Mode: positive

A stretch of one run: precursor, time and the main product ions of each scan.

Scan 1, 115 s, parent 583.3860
# M/Z,rel. int.
70.0680,16
91.0593,21
93.0736,23
94.0695,13
105.0736,21
108.0843,10
117.0732,10
119.0894,30
124.1025,64
131.0889,14
133.1057,10
136.1167,28
139.1272,100
143.0906,20
145.1056,33
146.1061,10
147.1208,18
155.0900,15
157.1050,26
159.1200,15
162.0970,11
164.1115,19
169.1067,16
171.1203,12
173.1378,11
174.0969,10
182.1227,70
183.1224,26
184.1292,10
197.1367,10
199.1529,10
211.1535,24
212.1111,18
225.1713,17
253.1668,24
286.1524,10

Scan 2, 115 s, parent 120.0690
# M/Z,rel. int.
65.0467,7
67.0603,6
77.0410,38
77.1065,6
78.0448,12
79.0546,10
80.0535,9
83.0648,7
91.0621,37
91.1167,6
92.0490,6
93.0625,19
94.0696,100
103.0581,13
104.0607,9
106.0687,36
107.0760,14
108.0842,12
116.0686,7
118.0678,17

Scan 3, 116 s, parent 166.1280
# M/Z,rel. int.
77.0424,9
78.0360,3
79.0579,9
80.0538,32
81.0607,9
92.0540,5
93.0606,17
94.0687,100
95.0751,18
96.0841,14
106.0698,5
107.0774,5
108.0848,80
109.0895,7
122.1009,47
123.1062,15
132.0832,4
139.0593,2

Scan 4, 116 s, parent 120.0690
# M/Z,rel. int.
77.0412,27
78.0379,9
78.0545,3
79.0576,11
80.0538,7
84.0016,3
90.0480,9
91.0536,16
92.0577,19
93.0602,6
94.0705,100
102.0477,3
106.0680,47
107.0730,39
108.0820,8
109.0991,3
118.0682,17

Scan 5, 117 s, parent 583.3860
# M/Z,rel. int.
70.0694,30
91.0578,26
93.0736,24
105.0739,43
108.0861,17
117.0731,23
119.0896,39
123.0962,15
124.1040,91
131.0894,25
133.1037,15
136.1166,48
139.1279,100
143.0898,34
145.1055,40
147.1230,20
155.0905,22
157.1051,36
159.1189,26
162.0970,18
164.1130,21
169.1066,24
171.1222,21
174.0954,23
182.1226,90
183.1221,43
195.1189,16
197.1352,15
199.1543,15
211.1529,31
212.1181,29
214.1291,16
225.1702,31
240.1455,19
253.1652,40
407.2292,23

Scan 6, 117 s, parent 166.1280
# M/Z,rel. int.
77.0417,8
78.0384,4
79.0580,11
80.0542,34
81.0605,11
91.0586,3
92.0538,4
93.0608,18
94.0689,100
95.0754,19
96.0845,14
106.0695,5
107.0772,5
108.0847,79
109.0889,6
117.0629,2
122.1007,47
123.1066,9
124.1149,3
132.0863,3

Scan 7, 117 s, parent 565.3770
# M/Z,rel. int.
109.0948,24
117.0716,26
119.0896,45
133.1038,41
134.1027,26
135.0865,25
136.1175,47
143.0864,33
145.1086,55
146.0604,23
147.0845,27
157.0991,28
162.0957,42
164.1102,30
165.0838,29
169.1063,39
174.0992,79
182.1198,100
183.1227,71
185.1037,31
198.0959,29
207.1187,22
209.1363,84
211.1214,32
214.1216,90
221.0908,25
225.1674,52
234.1218,64
235.1498,22
252.1528,44
260.1394,23
292.1886,24
328.1645,23
376.2878,35
434.2901,44
451.3037,49

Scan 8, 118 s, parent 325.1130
# M/Z,rel. int.
74.0644,17
77.0434,8
79.0571,11
86.0084,9
91.0588,11
94.0696,7
97.1060,8
102.0576,9
106.0679,11
110.0076,9
117.0741,13
123.0042,22
123.0913,11
130.0721,13
137.0212,33
139.0912,15
141.9780,10
165.0523,22
167.0541,14
167.0697,12
180.9931,11
181.9996,29
182.1021,8
183.0082,9
184.9939,8
185.0786,9
195.0113,12
196.0083,9
209.8820,100
210.8702,16
221.1126,7
223.0337,16
227.8902,21
240.0485,14
279.1069,11
280.1049,8

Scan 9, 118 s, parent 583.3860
# M/Z,rel. int.
70.0681,18
91.0590,19
93.0740,22
105.0729,25
107.0893,12
108.0847,18
110.0599,11
119.0891,34
124.1031,80
131.0904,18
136.1163,29
139.1275,100
143.0885,22
145.1053,23
155.0900,15
157.1054,27
158.1040,13
159.1215,13
162.0969,17
169.1053,15
181.1074,13
182.1221,58
183.1227,23
192.1081,11
198.0442,17
209.1374,12
211.1538,17
212.1148,20
214.1298,12
225.1711,13
235.1552,14
253.1690,12
363.2026,11
407.2289,48
408.2297,21
451.3122,13

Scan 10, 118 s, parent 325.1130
# M/Z,rel. int.
74.0631,20
84.0456,8
91.0590,10
93.0735,11
98.1005,5
102.0611,13
107.0891,6
111.0053,5
120.0686,11
121.0614,10
123.0091,6
130.0724,11
137.0215,14
139.0363,6
140.0578,9
141.9829,18
148.1122,6
151.0361,14
154.0724,10
165.0538,14
167.0615,20
173.1266,6
180.9926,13
182.0005,24
183.0058,8
185.0759,16
195.0112,26
196.9809,7
207.8843,7
209.8799,100
221.1334,6
223.0474,6
227.8893,39
245.8997,8
279.1034,9
280.1075,10

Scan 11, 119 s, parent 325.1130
# M/Z,rel. int.
74.0652,11
84.0483,12
86.0950,12
91.0560,24
93.0745,14
95.0914,25
97.0788,7
102.0589,30
107.0889,7
120.0719,26
123.0040,12
125.0989,9
129.0741,7
137.0231,37
140.0529,15
148.1202,7
151.0395,18
165.0529,14
167.0665,89
168.0657,8
172.1183,7
173.1324,8
179.0690,7
181.0870,10
182.0000,8
185.0758,18
195.0105,36
196.0104,7
207.8875,12
209.8787,100
210.8826,8
221.1154,12
227.8933,14
245.8971,14
279.1088,8
296.0370,7

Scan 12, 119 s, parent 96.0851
# M/Z,rel. int.
62.9677,37
65.0430,4
77.0397,4
80.0515,100
80.9772,68
81.0522,5
81.0615,10

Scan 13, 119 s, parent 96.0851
# M/Z,rel. int.
62.9656,8
77.0412,17
78.0372,4
78.0477,6
80.0539,100
80.9774,57
81.0610,4
94.0669,8
96.0850,4

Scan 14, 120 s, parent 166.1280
# M/Z,rel. int.
80.0536,8
91.0584,3
92.0532,5
93.0618,20
94.0686,100
95.0749,9
96.0837,10
106.0697,4
107.0767,8
108.0843,83
109.0889,7
117.0633,3
122.1002,52
123.1072,11
124.1134,3
132.0856,3
133.0908,2
139.0590,3

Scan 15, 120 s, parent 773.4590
# M/Z,rel. int.
70.0686,13
84.0479,6
86.0993,4
91.0576,2
102.0582,6
115.0912,20
136.0796,21
140.1117,47
141.1143,3
167.1260,2
185.1338,100
186.1368,8
198.1283,4
199.1411,2
202.0927,4
209.1022,2
226.1258,21
227.1257,3
246.1317,3
247.1134,5
249.1646,3
264.1398,2
274.1277,3
296.1662,8
297.1664,2
344.1688,2
368.2870,2
534.4034,7
535.4069,3
620.3328,2
715.4639,3

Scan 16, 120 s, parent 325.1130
# M/Z,rel. int.
74.0637,62
79.0622,11
81.0714,14
83.0889,8
91.0597,18
93.0731,21
95.0899,15
102.0604,68
105.0732,12
119.0923,7
120.0683,17
122.0590,9
123.0067,12
137.0221,14
140.0569,18
141.9842,18
142.9629,12
145.1005,9
165.0461,16
166.0494,7
167.0646,100
168.0650,15
179.0737,10
182.0011,39
182.0375,8
183.0083,12
185.0764,23
186.0795,12
195.0122,20
207.8825,8
209.8806,92
210.8805,10
223.0429,8
225.8917,13
227.8890,28
240.0446,7

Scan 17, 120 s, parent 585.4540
# M/Z,rel. int.
94.0691,5
97.0803,3
105.0699,2
107.0880,2
111.0963,5
122.1003,11
123.0960,6
124.1035,85
131.0879,2
133.1052,2
134.1057,3
136.1167,2
137.1240,2
139.1272,100
140.1113,11
140.1302,5
144.0901,2
146.1002,3
157.1068,2
158.1037,3
183.1253,3
195.1192,3
197.1369,2
198.1378,3
236.1530,2
390.0794,2

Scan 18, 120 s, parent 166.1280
# M/Z,rel. int.
77.0423,8
79.0571,13
80.0537,35
81.0616,13
81.0737,2
91.0587,4
92.0522,3
93.0606,17
94.0688,100
95.0763,17
96.0847,12
106.0732,3
107.0770,6
108.0845,87
109.0889,7
115.0579,3
122.1012,49
123.1071,11
124.1161,3
132.0867,3
133.0910,2

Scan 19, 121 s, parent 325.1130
# M/Z,rel. int.
74.0636,53
77.0427,11
79.0563,13
81.0737,8
91.0599,12
93.0736,23
95.0888,17
97.1020,8
102.0585,53
107.0900,13
120.0691,42
121.1023,9
122.1014,9
123.0060,24
135.1187,7
137.0218,21
137.1192,9
138.0906,8
140.0531,14
140.9729,6
141.9805,7
165.0544,7
167.0649,76
168.0696,9
179.0662,7
182.0014,16
185.0711,10
195.0057,7
195.0619,9
209.8792,100
210.8793,6
223.0453,11
224.1190,7
227.8883,30
245.9005,9
279.1118,7

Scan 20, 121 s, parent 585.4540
# M/Z,rel. int.
97.0777,3
105.0732,3
107.0904,2
111.0958,2
119.0873,2
122.1014,7
123.0964,10
124.1036,64
124.1363,2
125.1063,4
131.0897,3
133.1067,3
136.1132,2
138.1195,3
139.1272,100
140.1122,5
140.1313,7
155.0907,2
181.1405,2
185.1379,2
227.1331,2
482.1635,2
496.3072,2
498.4226,3

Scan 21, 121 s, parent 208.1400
# M/Z,rel. int.
77.0417,4
79.0573,7
80.0542,18
80.0669,2
81.0606,12
91.0569,4
92.0539,3
93.0619,8
94.0690,100
95.0758,43
96.0846,60
105.0743,3
106.0675,7
107.0743,4
107.0909,4
108.0844,91
109.0891,10
110.0997,3
118.0690,3
120.0848,5
121.0935,4
122.1005,78
123.1082,52
124.1160,23
132.0836,4
133.0912,9
134.0998,3
142.0713,2
146.0975,3
148.1164,14
166.1271,65
167.1313,8

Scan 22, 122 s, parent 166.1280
# M/Z,rel. int.
77.0409,10
79.0576,17
80.0537,22
81.0597,10
91.0591,4
92.0560,4
93.0605,21
94.0686,88
95.0767,19
96.0831,12
106.0679,9
107.0776,6
108.0838,100
109.0875,7
115.0570,13
118.0696,2
122.0994,50
123.1045,11
127.0531,5
128.0596,3
132.0868,5
133.0912,6
139.0598,8
140.0511,4
140.0652,2
148.1177,3
152.0643,6
163.0582,3
164.0622,3

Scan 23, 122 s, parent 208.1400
# M/Z,rel. int.
77.0425,5
79.0581,6
80.0529,15
80.0652,3
81.0605,10
82.0697,2
91.0583,7
93.0600,10
94.0684,83
95.0761,51
96.0844,49
97.0856,4
106.0694,3
107.0742,3
107.0909,3
108.0847,100
109.0900,6
115.0577,4
117.0638,5
120.0857,4
121.0893,3
122.1006,77
123.1086,58
124.1161,23
131.0880,5
132.0881,6
133.0932,4
134.1008,4
140.0540,3
145.0852,3
148.1162,17
149.1174,2
165.0731,2
166.1275,74
167.1322,4
196.1227,2

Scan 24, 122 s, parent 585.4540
# M/Z,rel. int.
96.0830,3
97.0800,4
109.0847,2
110.0668,3
111.0962,3
122.1022,6
123.0962,15
124.1033,77
125.1081,5
131.0913,4
132.0927,2
136.1151,3
137.1148,4
139.1272,100
140.1121,13
140.1310,7
143.0909,6
147.1008,2
155.0901,5
164.1167,3
169.1030,5
170.1104,3
183.1216,5
193.1045,3
212.0958,2
542.4088,2
567.2900,2

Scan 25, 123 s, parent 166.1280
# M/Z,rel. int.
75.0315,6
77.0418,6
78.0383,9
79.0559,18
80.0504,27
80.0587,17
81.0585,12
81.0654,8
89.0440,4
91.0574,9
92.0525,10
92.0657,4
93.0626,19
94.0691,93
95.0747,39
96.0848,18
102.0519,3
107.0772,4
108.0844,100
109.0907,7
113.0447,6
115.0570,15
122.1004,49
123.1050,10
124.1173,3
127.0535,6
128.0681,2
129.0643,5
139.0602,9
140.0357,2
141.0745,3
151.0556,3
152.0666,15
153.0740,14
163.0576,10
164.0685,15

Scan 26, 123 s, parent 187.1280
# M/Z,rel. int.
77.0418,21
79.0579,11
89.0418,10
90.0480,3
91.0573,15
93.0743,4
103.0577,31
104.0606,8
105.0738,36
115.0580,4
116.0506,4
118.0680,8
119.0754,3
119.0898,3
120.0858,8
128.0556,3
130.0691,93
131.0728,58
132.0781,10
142.0695,4
143.0742,7
144.0848,31
145.0861,29
146.0956,32
147.0968,9
156.0728,3
157.0821,13
159.0988,7
160.1163,5
161.1129,4
170.0926,4
171.0969,35
172.1039,25
173.1061,4
185.1130,7
187.1284,100

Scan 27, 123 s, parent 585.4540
# M/Z,rel. int.
91.0564,3
97.0809,3
105.0716,3
111.0960,5
119.0915,3
122.1018,8
123.0967,10
124.1042,56
125.1048,4
129.0718,4
131.0891,3
132.0900,4
133.1014,2
134.0991,2
136.1183,4
137.1156,5
138.0943,3
139.1272,100
140.1118,14
140.1329,6
142.0784,3
143.0853,3
145.1095,4
147.1151,3
155.0828,3
157.1015,2
159.1248,3
161.1169,3
165.1147,2
171.1201,3
182.1165,3
184.1243,2
198.0926,2
213.1132,2
223.1481,2
543.4089,3

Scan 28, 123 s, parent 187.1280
# M/Z,rel. int.
77.0426,18
79.0583,9
89.0427,4
91.0577,14
103.0585,24
104.0602,6
105.0736,34
106.0787,3
115.0576,3
116.0519,3
118.0681,11
120.0842,12
128.0501,3
128.0673,3
130.0692,100
131.0743,51
132.0791,6
143.0761,4
144.0854,20
145.0861,32
146.0864,11
146.0986,32
147.0979,5
156.0720,4
157.0810,14
158.0993,3
159.0968,11
160.0868,2
160.1125,8
170.0873,2
171.0966,32
172.1045,25
173.1063,2
185.1130,8
187.1286,99

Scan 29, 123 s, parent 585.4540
# M/Z,rel. int.
70.0680,4
81.0733,3
97.0923,4
105.0726,4
107.0873,5
111.0970,6
119.0902,5
120.0827,5
122.1013,7
123.0958,9
124.0412,3
124.1033,93
125.0984,3
125.1119,3
131.0894,4
133.1057,3
136.1159,6
137.0684,6
137.1107,4
139.1275,100
140.1116,12
140.1322,4
142.1187,4
143.0870,4
158.1100,3
171.1196,6
182.1225,6
183.1402,3
185.0047,3
197.1444,4
199.1058,4
277.0763,3
390.0774,6
482.1425,3
498.4182,5
542.4077,7

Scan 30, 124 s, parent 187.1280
# M/Z,rel. int.
89.0439,3
91.0591,10
102.0497,2
103.0579,27
104.0588,6
105.0737,26
115.0583,8
116.0569,3
117.0603,5
118.0694,9
119.0729,5
119.0835,3
120.0861,9
128.0564,5
129.0714,2
130.0685,100
131.0742,50
132.0793,10
144.0853,16
145.0847,29
146.0964,39
147.1004,11
155.0692,4
156.0722,3
157.0804,14
159.0961,6
160.1000,4
160.1151,3
161.1096,3
170.0857,3
171.0962,43
172.1023,23
173.1121,3
185.1130,14
187.1277,99

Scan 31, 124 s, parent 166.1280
# M/Z,rel. int.
65.0446,5
77.0417,10
78.0378,6
79.0554,17
80.0544,28
80.0675,14
81.0618,4
81.0738,4
82.0676,3
83.9372,2
85.9424,2
91.0620,5
92.0566,8
93.0618,18
94.0698,100
95.0748,24
96.0706,4
96.0854,13
103.0578,2
106.0707,18
107.0782,8
108.0848,69
109.0891,14
115.0596,7
117.0597,3
120.0867,2
122.1017,60
123.1047,4
139.0576,16
140.0583,8
141.0738,15
150.1012,2
151.0585,4
152.0640,14
153.0753,7
164.0684,13

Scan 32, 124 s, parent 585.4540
# M/Z,rel. int.
83.0550,3
91.0597,3
93.0737,5
97.0820,2
105.0711,4
111.0447,2
111.0943,4
122.1029,3
123.0959,12
124.1031,85
133.0610,4
136.0827,3
136.1168,5
137.1094,4
139.1271,100
140.1117,22
140.1328,4
143.0901,4
145.1060,4
147.1201,3
152.0634,3
157.1078,3
162.1053,4
163.0934,4
164.1115,3
170.1064,4
182.1197,3
183.1238,5
192.1398,3
197.1280,3
212.1223,3
220.0358,3
234.1366,3
498.4256,4
499.4243,3
542.4130,5

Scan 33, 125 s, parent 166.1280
# M/Z,rel. int.
77.0425,12
78.0338,2
79.0593,10
80.0548,29
81.0593,6
81.0735,4
83.9340,4
91.0544,4
93.0609,13
93.0783,3
94.0689,100
95.0690,7
95.0738,5
95.0800,13
96.0854,15
103.0591,5
106.0682,7
107.0785,6
108.0846,59
109.0855,6
115.0589,11
117.0683,3
122.1008,34
123.0998,4
127.0597,4
132.0841,3
133.0859,2
139.0608,9
140.0558,5
141.0582,5
141.0766,8
142.0806,3
151.0585,4
152.0683,17
153.0735,8
164.0689,10

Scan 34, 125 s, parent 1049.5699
# M/Z,rel. int.
136.0793,50
156.0776,18
157.0651,25
161.0965,20
169.0863,18
171.0801,22
199.0781,27
202.0864,18
212.2410,100
213.2463,37
233.1007,32
237.2277,26
250.1285,26
254.2620,30
268.2662,22
278.1205,40
313.2935,38
323.2729,23
337.2976,23
342.1371,18
355.3099,29
364.3015,24
368.2970,25
424.3268,29
431.1702,22
469.3464,47
520.3486,20
521.3608,22
531.3565,32
557.3828,23
583.3735,28
680.3928,22
719.4256,26
729.2014,28
961.5158,23
1031.5548,32

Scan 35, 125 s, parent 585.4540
# M/Z,rel. int.
81.0733,2
94.0714,2
96.0761,2
97.0786,4
105.0743,4
107.0902,3
108.0870,2
109.0742,4
111.0953,3
122.1006,10
123.0965,12
124.1033,79
125.1087,4
131.0865,2
136.1191,3
137.1100,5
139.1272,100
140.1112,11
140.1335,6
157.1060,6
159.1206,2
162.0832,5
164.1112,2
182.1083,4
182.1215,9
183.1237,3
188.1185,2
195.1249,3
225.1524,3
238.1555,2
298.1837,2
326.1981,2
431.1413,2
498.4159,3
500.1567,3
542.4003,3

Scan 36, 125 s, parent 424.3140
# M/Z,rel. int.
70.0633,39
77.0405,13
79.0561,11
95.0870,10
105.0701,15
107.0898,11
119.0902,10
129.0747,29
130.0684,12
136.1197,16
137.0756,12
148.1148,18
161.1061,15
165.0740,10
169.9762,11
185.0756,11
194.1272,14
197.1230,12
204.1391,20
212.1087,10
222.0298,10
222.0986,11
223.0121,16
228.0957,12
234.1315,12
250.1633,10
251.9979,16
266.9659,10
292.2293,32
294.1328,16
311.2234,39
312.2251,28
312.2416,12
320.0067,10
320.1798,11
424.3125,100

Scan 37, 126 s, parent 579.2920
# M/Z,rel. int.
70.0677,23
94.0696,9
105.0747,9
108.0853,5
109.0692,6
119.0896,22
129.0749,7
133.1052,5
136.1165,17
138.0567,11
143.0890,10
145.1017,11
147.0847,7
157.1060,10
162.0953,6
164.1121,11
169.1076,7
171.1220,8
181.1039,9
182.1221,31
188.0732,9
195.1254,5
209.1384,5
214.1191,10
221.1348,6
223.1540,9
235.1105,24
251.1498,7
285.1305,5
335.1660,60
336.1703,9
382.1816,15
383.1871,6
432.2203,100
433.2229,12
579.2874,25

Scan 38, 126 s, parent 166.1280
# M/Z,rel. int.
77.0414,16
78.0361,4
79.0582,26
80.0540,58
81.0592,18
83.9352,5
91.0587,18
92.0516,5
92.0613,8
93.0597,16
94.0686,81
95.0746,11
96.0833,15
96.9635,5
103.0570,8
106.0719,12
107.0706,4
108.0848,100
109.0952,5
113.0425,5
115.0614,8
116.0571,7
120.0837,4
122.0997,85
123.1069,27
127.0576,16
139.0600,18
140.0591,9
141.0733,7
145.1006,3
150.0949,5
151.0578,7
152.0648,28
153.0768,8
163.0617,10
164.0654,15

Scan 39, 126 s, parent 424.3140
# M/Z,rel. int.
79.0573,8
83.0662,8
91.0592,9
98.0659,11
103.0616,12
105.0722,11
115.0560,8
122.0171,9
128.0628,12
130.0676,12
132.0933,9
133.0933,9
133.1077,10
135.0857,13
140.9777,18
144.0470,10
150.0676,12
150.1004,8
155.9910,11
157.0629,9
161.1028,11
161.1998,9
163.0951,7
169.9850,9
184.0806,11
187.0309,8
195.0594,8
203.1324,9
208.9917,9
216.1530,9
222.1030,11
292.2340,10
293.2162,25
311.2290,49
312.2325,13
424.3148,100

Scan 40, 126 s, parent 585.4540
# M/Z,rel. int.
70.0679,3
84.0831,3
91.0589,3
93.0764,3
105.0715,3
109.0998,3
110.0971,2
111.0958,4
122.1017,10
123.0969,14
124.1035,74
138.1181,3
139.1275,100
140.1097,16
140.1351,6
145.1058,2
148.1166,2
150.1015,2
157.1075,3
159.0787,3
159.1170,3
160.1166,3
162.0954,2
163.0995,3
163.1588,2
182.1158,2
183.1233,3
184.1296,3
188.1482,3
194.1099,2
200.1159,3
201.1241,2
253.1692,3
303.0764,2
498.4065,3
542.4149,3
